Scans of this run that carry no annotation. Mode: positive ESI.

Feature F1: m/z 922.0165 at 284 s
dominant (> 33 %): 922.011
intermediate (8–33 %): 147.050
minor (≤ 8 %): 128.064 / 137.069 / 138.911 / 148.046 / 167.130 / 180.064 / 189.096 / 207.102 / 281.183 / 301.101 / 305.174 / 405.174 / 438.972 / 516.085 / 530.685 / 563.207 / 595.311 / 674.636 / 789.986 / 791.018

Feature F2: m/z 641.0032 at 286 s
dominant (> 33 %): 602.018
intermediate (8–33 %): 147.120 / 169.013 / 201.083 / 246.132 / 266.937 / 274.175 / 279.158 / 423.174 / 442.188 / 517.126 / 517.998 / 582.010 / 601.947 / 603.017 / 604.025 / 619.957 / 622.031 / 622.274 / 640.999
minor (≤ 8 %): 103.008 / 272.898

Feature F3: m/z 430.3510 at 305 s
dominant (> 33 %): 430.351
intermediate (8–33 %): 144.106 / 233.223 / 251.230 / 353.269
minor (≤ 8 %): 97.107 / 101.067 / 111.085 / 123.115 / 135.119 / 138.054 / 149.138 / 153.048 / 153.128 / 157.059 / 163.152 / 215.065 / 283.184 / 333.003 / 342.195 / 354.279 / 412.322

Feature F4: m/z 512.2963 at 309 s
dominant (> 33 %): 129.058 / 201.103 / 337.273
intermediate (8–33 %): 95.089 / 109.110 / 116.052 / 143.073 / 157.089 / 163.146 / 179.142 / 180.142 / 198.150 / 200.144 / 243.160 / 245.217 / 263.235 / 296.124 / 306.275 / 338.278 / 371.274
minor (≤ 8 %): 97.072 / 109.072

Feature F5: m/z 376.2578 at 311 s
dominant (> 33 %): 376.258
intermediate (8–33 %): 209.130 / 275.175 / 292.201 / 293.186 / 302.186
minor (≤ 8 %): 125.075 / 126.060 / 208.146 / 210.116 / 210.129 / 218.130 / 219.117 / 274.191 / 276.179 / 294.189 / 303.189 / 358.248

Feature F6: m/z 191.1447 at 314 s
dominant (> 33 %): 107.055
intermediate (8–33 %): 121.070 / 135.085
minor (≤ 8 %): 103.060 / 108.058 / 120.059 / 122.072 / 131.054 / 132.060 / 133.069 / 145.063 / 146.075 / 149.107 / 161.099

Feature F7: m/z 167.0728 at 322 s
dominant (> 33 %): 121.034
intermediate (8–33 %): 95.055 / 149.065
minor (≤ 8 %): 96.059 / 111.050 / 122.037 / 139.043

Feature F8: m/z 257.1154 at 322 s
dominant (> 33 %): 121.033 / 149.064 / 167.072
intermediate (8–33 %): 95.053 / 133.070 / 150.067 / 168.074 / 175.116 / 243.056
minor (≤ 8 %): 95.089 / 96.057 / 103.060 / 111.044 / 122.038 / 139.034 / 147.086 / 181.003 / 183.105 / 185.009 / 195.105 / 223.045 / 230.013

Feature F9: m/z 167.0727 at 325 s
dominant (> 33 %): 121.032
intermediate (8–33 %): 95.056 / 111.051 / 122.035 / 123.049 / 149.063
minor (≤ 8 %): 96.065 / 105.078 / 108.081 / 121.070 / 124.096 / 132.998 / 151.079 / 155.039 / 165.079

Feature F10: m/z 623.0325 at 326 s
dominant (> 33 %): 477.989 / 540.005 / 558.015 / 623.032
intermediate (8–33 %): 331.953 / 351.959 / 393.970 / 413.977 / 415.972 / 455.986 / 475.993 / 541.009
minor (≤ 8 %): 125.995 / 269.938 / 287.947 / 289.943 / 290.928 / 353.956 / 373.964 / 395.964 / 457.984 / 478.985

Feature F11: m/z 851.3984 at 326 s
dominant (> 33 %): 437.191
intermediate (8–33 %): 438.196 / 439.196
minor (≤ 8 %): 192.956 / 206.938 / 273.172 / 290.079 / 295.161 / 335.226 / 375.215 / 381.242 / 401.099 / 409.201 / 437.141 / 437.269 / 443.040 / 469.289 / 520.237 / 560.110 / 593.177 / 665.350

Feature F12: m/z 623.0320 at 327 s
dominant (> 33 %): 477.989 / 540.005 / 623.032
intermediate (8–33 %): 331.955 / 351.960 / 393.970 / 413.975 / 415.972 / 455.988 / 475.994 / 541.006 / 558.017
minor (≤ 8 %): 269.940 / 289.943 / 290.928 / 311.949 / 329.958 / 353.955 / 373.966 / 395.967 / 457.983 / 478.987

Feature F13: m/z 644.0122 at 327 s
dominant (> 33 %): 331.186
intermediate (8–33 %): 283.025 / 332.193 / 335.230 / 354.181 / 602.023
minor (≤ 8 %): 139.121 / 155.103 / 159.099 / 202.110 / 203.025 / 221.094 / 269.121 / 270.137 / 289.178 / 309.113 / 333.195 / 336.214 / 379.254 / 438.205 / 453.153 / 525.214

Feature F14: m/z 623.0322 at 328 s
dominant (> 33 %): 477.989 / 540.006 / 558.016 / 623.033
intermediate (8–33 %): 331.953 / 351.957 / 393.969 / 413.977 / 415.972 / 455.986 / 475.993 / 541.007
minor (≤ 8 %): 269.935 / 287.948 / 289.943 / 291.936 / 353.957 / 373.964 / 395.966 / 457.983 / 478.989 / 559.019

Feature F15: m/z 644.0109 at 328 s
dominant (> 33 %): 286.990
intermediate (8–33 %): 109.108 / 124.942 / 283.025 / 290.810 / 305.000 / 331.187 / 461.208 / 602.022 / 641.270 / 642.276 / 644.009
minor (≤ 8 %): 95.095 / 116.073 / 142.950 / 286.955 / 288.006 / 306.009 / 326.049 / 333.191 / 354.135 / 413.215

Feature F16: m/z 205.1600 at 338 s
dominant (> 33 %): 107.054
intermediate (8–33 %): 108.056 / 121.068 / 135.086 / 148.093 / 149.103 / 163.113
minor (≤ 8 %): 95.055 / 117.073 / 124.092 / 136.097 / 153.022 / 161.101 / 161.122 / 165.112 / 166.063 / 177.134 / 190.157 / 191.031 / 205.160

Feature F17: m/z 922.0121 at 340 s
dominant (> 33 %): 922.014
minor (≤ 8 %): 175.082 / 191.110 / 209.069 / 229.133 / 239.082 / 249.117 / 283.086 / 351.197 / 361.708 / 365.222 / 369.933 / 377.079 / 382.163 / 427.207 / 428.249 / 567.288 / 644.874 / 701.084 / 752.444 / 756.353 / 767.584

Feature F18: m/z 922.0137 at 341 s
dominant (> 33 %): 922.011
intermediate (8–33 %): 327.164 / 337.275 / 478.300 / 522.252
minor (≤ 8 %): 136.038 / 184.072 / 189.107 / 221.063 / 231.106 / 240.131 / 283.180 / 324.959 / 379.192 / 427.249 / 456.200 / 457.231 / 479.291 / 509.160 / 512.260 / 529.173 / 606.163

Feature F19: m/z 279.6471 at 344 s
dominant (> 33 %): 184.075 / 240.101
intermediate (8–33 %): 104.109 / 125.005 / 181.029 / 185.082 / 198.970 / 216.978 / 228.980 / 241.105
minor (≤ 8 %): 95.090 / 105.073 / 112.995 / 135.121 / 162.949 / 167.023 / 180.959 / 190.966 / 210.970 / 214.965 / 244.030 / 258.044

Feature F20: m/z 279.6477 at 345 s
dominant (> 33 %): 181.027 / 184.075 / 216.980 / 240.099
intermediate (8–33 %): 104.111 / 107.091 / 123.124 / 125.004 / 135.115 / 139.035 / 149.012 / 149.131 / 173.133 / 186.076 / 190.963 / 202.111 / 210.091 / 228.978 / 258.046
minor (≤ 8 %): 98.993 / 121.105 / 241.100

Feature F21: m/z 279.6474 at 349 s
dominant (> 33 %): 184.074 / 216.980
intermediate (8–33 %): 95.089 / 104.112 / 112.996 / 125.004 / 131.006 / 149.016 / 167.027 / 181.027 / 190.963 / 210.968 / 224.104 / 228.977 / 240.101 / 244.030 / 246.992 / 258.039
minor (≤ 8 %): 185.079 / 198.968 / 217.983 / 254.996

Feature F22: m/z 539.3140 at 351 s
dominant (> 33 %): 104.113 / 483.249
intermediate (8–33 %): 146.986 / 337.275 / 484.248
minor (≤ 8 %): 140.073 / 184.074 / 338.271 / 484.187 / 502.329

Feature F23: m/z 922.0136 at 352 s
dominant (> 33 %): 922.015
intermediate (8–33 %): 104.114 / 433.217
minor (≤ 8 %): 123.051 / 124.059 / 161.013 / 184.081 / 185.098 / 185.138 / 219.109 / 254.270 / 261.152 / 292.182 / 302.298 / 302.325 / 303.308 / 437.182 / 443.211 / 473.277 / 484.268 / 521.254 / 531.274

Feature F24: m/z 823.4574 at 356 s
dominant (> 33 %): 257.113 / 342.203 / 370.196 / 455.248
intermediate (8–33 %): 128.071 / 185.094 / 243.129 / 284.158 / 343.203 / 355.186 / 369.211 / 371.205 / 456.251
minor (≤ 8 %): 153.093 / 251.132 / 256.113 / 258.115 / 259.122 / 270.137 / 370.150 / 440.254 / 457.262

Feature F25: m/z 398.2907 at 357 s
dominant (> 33 %): 136.065 / 398.289
intermediate (8–33 %): 137.050 / 296.295
minor (≤ 8 %): 133.974 / 202.112 / 293.124 / 341.203

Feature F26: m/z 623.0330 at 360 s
dominant (> 33 %): 477.988 / 540.005 / 623.033
intermediate (8–33 %): 331.954 / 351.960 / 393.970 / 413.976 / 415.971 / 455.987 / 475.992 / 541.009 / 558.018
minor (≤ 8 %): 269.936 / 287.949 / 289.942 / 291.938 / 329.958 / 353.954 / 395.968 / 411.981 / 457.983

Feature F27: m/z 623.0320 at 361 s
dominant (> 33 %): 477.989 / 540.006 / 623.032
intermediate (8–33 %): 289.944 / 331.953 / 393.970 / 413.977 / 415.972 / 455.987 / 475.994 / 541.010 / 558.017
minor (≤ 8 %): 287.947 / 290.928 / 291.937 / 329.960 / 351.959 / 353.954 / 373.963 / 457.980 / 478.988 / 559.016

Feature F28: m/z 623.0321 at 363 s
dominant (> 33 %): 477.989 / 540.005 / 623.032
intermediate (8–33 %): 331.953 / 351.960 / 393.970 / 413.976 / 415.973 / 455.986 / 475.994 / 541.009 / 558.018
minor (≤ 8 %): 289.944 / 290.928 / 292.923 / 324.229 / 353.954 / 373.967 / 395.966 / 457.979 / 478.989 / 559.023

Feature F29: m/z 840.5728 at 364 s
dominant (> 33 %): 485.263 / 544.336
intermediate (8–33 %): 146.985 / 339.290 / 486.267 / 545.340
minor (≤ 8 %): 340.293 / 487.269 / 546.341

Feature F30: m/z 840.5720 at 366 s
dominant (> 33 %): 146.984 / 485.261 / 544.338 / 545.341
intermediate (8–33 %): 270.145 / 339.292 / 383.229 / 486.264
minor (≤ 8 %): 184.077 / 271.130 / 340.292 / 369.208 / 381.246 / 384.213 / 385.213 / 468.280 / 469.276 / 470.273 / 487.266 / 512.221 / 524.281 / 596.298

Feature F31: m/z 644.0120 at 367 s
dominant (> 33 %): 206.129
intermediate (8–33 %): 247.127 / 333.200 / 335.221 / 644.009
minor (≤ 8 %): 105.074 / 128.071 / 135.082 / 145.103 / 184.082 / 208.060 / 210.130 / 275.157 / 277.148 / 299.230 / 473.197 / 477.262 / 497.318

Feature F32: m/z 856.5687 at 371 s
dominant (> 33 %): 485.263 / 544.338
intermediate (8–33 %): 104.113 / 486.270 / 545.340
minor (≤ 8 %): 105.116 / 146.985 / 339.290 / 487.270 / 546.344

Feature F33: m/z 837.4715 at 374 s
dominant (> 33 %): 271.128 / 384.214 / 469.264
intermediate (8–33 %): 257.112 / 272.132 / 284.162 / 328.187 / 356.214 / 370.200 / 455.246
minor (≤ 8 %): 102.060 / 142.085 / 215.139 / 243.128 / 358.228 / 369.207 / 383.233 / 385.211 / 386.218 / 470.262 / 486.272 / 544.328

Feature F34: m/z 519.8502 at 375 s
dominant (> 33 %): 184.075 / 212.166 / 269.187
intermediate (8–33 %): 104.111 / 118.127 / 129.107 / 184.171 / 213.168 / 270.192 / 271.138 / 271.177 / 299.171 / 328.198 / 340.260 / 356.193 / 367.235 / 368.254 / 384.223 / 441.276 / 453.306 / 469.273
minor (≤ 8 %): 257.124

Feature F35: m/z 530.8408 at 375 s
dominant (> 33 %): 212.165 / 269.188 / 368.251
intermediate (8–33 %): 118.127 / 129.105 / 143.123 / 184.173 / 213.168 / 231.205 / 242.147 / 270.187 / 299.171 / 340.254
minor (≤ 8 %): 184.077 / 185.172 / 271.185 / 310.209 / 356.192 / 369.260 / 453.299 / 469.281 / 529.325

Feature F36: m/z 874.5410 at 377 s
dominant (> 33 %): 300.154 / 413.238 / 512.307 / 608.373 / 612.405
intermediate (8–33 %): 282.145 / 296.194 / 381.247 / 412.253 / 414.243 / 498.293 / 509.307 / 513.311 / 523.323 / 609.382 / 613.410 / 625.361 / 626.419 / 640.369 / 711.404 / 725.421 / 839.535

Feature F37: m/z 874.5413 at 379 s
dominant (> 33 %): 184.074 / 355.200 / 381.250 / 399.228 / 413.235 / 440.250 / 498.293 / 499.297 / 612.405 / 634.395 / 725.422
intermediate (8–33 %): 256.134 / 256.296 / 296.196 / 441.248 / 484.274 / 608.383 / 613.411 / 626.424 / 635.394 / 667.382 / 711.395

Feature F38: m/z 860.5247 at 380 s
dominant (> 33 %): 296.193 / 355.197 / 381.248 / 440.249 / 441.251 / 612.410 / 626.422 / 627.425 / 653.363 / 667.381
intermediate (8–33 %): 184.074 / 256.128 / 442.266 / 509.303 / 568.306 / 581.362 / 613.405 / 654.365 / 666.414 / 724.398 / 738.416 / 809.451

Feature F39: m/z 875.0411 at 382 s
dominant (> 33 %): 413.237 / 498.291 / 612.410 / 725.421
intermediate (8–33 %): 184.077 / 282.143 / 296.197 / 300.155 / 381.248 / 412.254 / 414.241 / 499.294 / 509.314 / 523.320 / 608.375 / 613.410 / 626.347 / 648.402 / 726.422 / 824.496 / 839.535 / 840.539

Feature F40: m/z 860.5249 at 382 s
dominant (> 33 %): 296.196 / 355.196 / 381.245 / 440.249 / 626.422 / 627.426 / 653.362
intermediate (8–33 %): 228.172 / 256.132 / 356.196 / 441.250 / 442.268 / 454.262 / 509.304 / 568.312 / 612.408 / 654.363 / 666.422 / 724.398 / 725.406 / 809.454 / 810.463

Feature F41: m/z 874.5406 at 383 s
dominant (> 33 %): 300.156 / 413.239 / 498.289 / 612.411 / 725.420
intermediate (8–33 %): 184.076 / 296.197 / 327.202 / 355.194 / 381.249 / 412.258 / 414.254 / 440.253 / 499.294 / 523.325 / 608.380 / 613.414 / 626.352 / 726.422 / 736.427 / 839.536 / 840.534

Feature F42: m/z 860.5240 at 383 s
dominant (> 33 %): 256.127 / 296.196 / 355.201 / 356.201 / 381.249 / 440.255 / 442.264 / 454.271 / 612.408 / 626.423 / 653.362
intermediate (8–33 %): 441.246 / 509.305 / 582.326 / 613.408 / 627.425 / 655.370 / 666.430 / 667.375 / 724.404 / 738.437 / 823.462

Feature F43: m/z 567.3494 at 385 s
dominant (> 33 %): 256.129
intermediate (8–33 %): 101.075 / 128.075 / 257.128 / 369.213 / 370.214
minor (≤ 8 %): 124.944 / 129.074 / 155.177 / 184.072 / 187.109 / 199.180 / 228.143 / 242.155 / 271.129 / 272.039 / 297.262 / 319.213 / 337.219 / 371.211 / 393.195 / 564.601

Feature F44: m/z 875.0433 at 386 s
dominant (> 33 %): 256.128 / 296.198 / 300.154 / 355.194 / 413.247 / 440.248 / 498.290 / 499.295 / 612.414 / 613.416 / 648.408 / 667.387 / 711.404 / 853.553
intermediate (8–33 %): 211.145 / 381.246 / 441.261 / 622.385 / 626.437 / 649.410 / 738.421 / 823.474

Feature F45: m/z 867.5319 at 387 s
dominant (> 33 %): 256.129 / 355.197 / 381.250 / 440.250 / 626.424 / 667.382
intermediate (8–33 %): 296.196 / 356.198 / 357.207 / 382.255 / 441.249 / 442.264 / 454.265 / 509.307 / 568.312 / 581.362 / 612.409 / 627.425 / 666.418 / 668.386 / 738.419 / 823.471

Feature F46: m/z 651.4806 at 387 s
dominant (> 33 %): 177.127 / 337.233
intermediate (8–33 %): 166.098 / 178.128 / 195.101 / 195.136 / 319.222 / 338.234 / 649.445
minor (≤ 8 %): 176.117 / 196.145 / 207.099 / 228.085 / 235.130 / 371.205

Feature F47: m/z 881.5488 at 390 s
dominant (> 33 %): 300.154 / 413.237 / 512.307 / 612.405 / 739.437
intermediate (8–33 %): 282.143 / 296.196 / 381.248 / 412.255 / 414.237 / 498.289 / 513.307 / 523.320 / 608.375 / 613.408 / 626.419 / 639.377 / 725.424 / 736.435 / 740.436 / 838.506 / 839.529

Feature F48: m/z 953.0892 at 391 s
dominant (> 33 %): 768.499 / 769.502
intermediate (8–33 %): 355.196 / 440.250 / 653.361 / 738.416 / 739.420 / 770.504 / 851.498
minor (≤ 8 %): 270.143 / 282.181 / 356.202 / 374.238 / 395.264 / 441.250 / 523.322 / 568.307 / 651.387 / 654.365 / 740.417 / 852.502 / 938.539

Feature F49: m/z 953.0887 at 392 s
dominant (> 33 %): 738.415 / 768.499 / 769.504
intermediate (8–33 %): 282.180 / 355.197 / 374.239 / 440.250 / 523.322 / 653.364 / 654.363 / 739.418 / 770.509 / 851.500
minor (≤ 8 %): 270.145 / 356.200 / 395.263 / 441.251 / 568.308 / 651.382 / 740.421 / 852.503 / 938.534

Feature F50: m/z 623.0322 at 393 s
dominant (> 33 %): 477.988 / 540.006 / 623.032
intermediate (8–33 %): 331.953 / 351.959 / 393.971 / 413.976 / 415.973 / 455.988 / 475.994 / 541.009 / 558.016
minor (≤ 8 %): 287.947 / 289.944 / 333.950 / 353.954 / 373.964 / 457.982 / 478.985 / 559.018

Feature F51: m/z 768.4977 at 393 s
dominant (> 33 %): 197.131 / 282.181 / 768.496
intermediate (8–33 %): 140.070 / 169.136 / 228.171 / 257.121 / 283.179 / 319.226 / 344.233 / 356.217 / 357.215 / 367.275 / 374.235 / 393.222 / 395.264 / 523.330
minor (≤ 8 %): 109.109 / 327.204 / 526.281 / 651.387 / 652.411

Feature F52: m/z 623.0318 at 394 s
dominant (> 33 %): 477.988 / 540.005 / 623.033
intermediate (8–33 %): 331.953 / 351.960 / 393.971 / 413.977 / 415.971 / 455.988 / 457.980 / 475.993 / 541.010 / 558.016
minor (≤ 8 %): 287.945 / 289.945 / 291.940 / 329.960 / 333.952 / 353.959 / 373.962 / 478.980 / 559.019

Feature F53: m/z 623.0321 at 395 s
dominant (> 33 %): 477.989 / 540.005 / 623.032
intermediate (8–33 %): 331.953 / 393.969 / 413.975 / 415.970 / 455.986 / 475.993 / 541.007 / 558.017
minor (≤ 8 %): 289.944 / 351.960 / 395.965 / 457.980 / 478.993 / 559.022

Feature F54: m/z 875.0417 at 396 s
dominant (> 33 %): 256.127 / 355.196 / 454.264 / 626.420
intermediate (8–33 %): 228.134 / 296.198 / 327.211 / 356.195 / 357.212 / 381.247 / 456.279 / 498.288 / 509.300 / 626.370 / 627.437 / 669.381 / 681.388 / 682.388 / 683.445 / 837.477
minor (≤ 8 %): 246.177 / 499.301

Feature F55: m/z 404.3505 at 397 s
dominant (> 33 %): 149.063 / 151.078 / 163.077
intermediate (8–33 %): 131.052 / 136.065 / 137.064 / 145.066 / 159.083 / 177.093 / 387.325 / 402.321 / 404.349
minor (≤ 8 %): 103.061 / 117.073 / 123.049 / 131.089 / 133.069 / 150.067 / 153.042 / 191.109

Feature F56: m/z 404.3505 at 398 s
dominant (> 33 %): 149.063 / 151.078 / 163.078
intermediate (8–33 %): 131.052 / 136.065 / 137.062 / 145.068 / 150.065 / 159.083 / 164.081 / 177.092 / 387.323 / 402.320 / 404.353
minor (≤ 8 %): 117.075 / 123.047 / 131.087 / 133.070 / 152.081 / 160.085 / 166.086 / 173.100

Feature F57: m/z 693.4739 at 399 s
dominant (> 33 %): 184.076 / 693.477
minor (≤ 8 %): 123.118 / 161.063 / 163.150 / 171.088 / 185.078 / 251.109 / 480.258 / 512.303 / 539.251

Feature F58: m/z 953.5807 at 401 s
dominant (> 33 %): 769.483 / 770.485
intermediate (8–33 %): 282.181 / 355.197 / 440.249 / 441.251 / 653.363 / 654.366 / 738.417 / 739.420 / 771.485 / 851.499
minor (≤ 8 %): 270.144 / 356.202 / 375.221 / 395.266 / 490.326 / 523.325 / 568.308 / 652.371 / 852.508 / 938.534

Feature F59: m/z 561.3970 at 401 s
dominant (> 33 %): 561.397
minor (≤ 8 %): 125.004 / 149.102 / 164.923 / 169.110 / 188.926 / 189.154 / 190.963 / 193.129 / 205.094 / 263.126 / 271.150 / 286.193 / 296.021 / 299.194 / 396.344 / 437.177

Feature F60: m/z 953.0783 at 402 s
dominant (> 33 %): 738.416 / 769.483 / 770.486
intermediate (8–33 %): 282.181 / 355.197 / 440.249 / 653.363 / 739.418 / 771.490 / 851.501
minor (≤ 8 %): 270.145 / 375.223 / 395.264 / 441.254 / 484.311 / 523.323 / 568.307 / 652.366 / 654.365 / 740.423 / 852.505 / 938.532

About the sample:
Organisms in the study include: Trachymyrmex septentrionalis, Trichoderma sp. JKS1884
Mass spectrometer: maXis
Study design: Fungus gardens of the fungus-growing ant Trachymyrmex septentrionalis were treated with Trichoderma sp. JKS1884 or PBS control or left untreated (dry), with or without ants. Fungus garden and ant extracts were sampled at day 0, 2 and 4 to follow metabolite changes during colonization.
Sample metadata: extract: dichloromethane:methanol 2:1; time: day 0; treatment: Trichoderma sp. JKS1884; material: ants
Title: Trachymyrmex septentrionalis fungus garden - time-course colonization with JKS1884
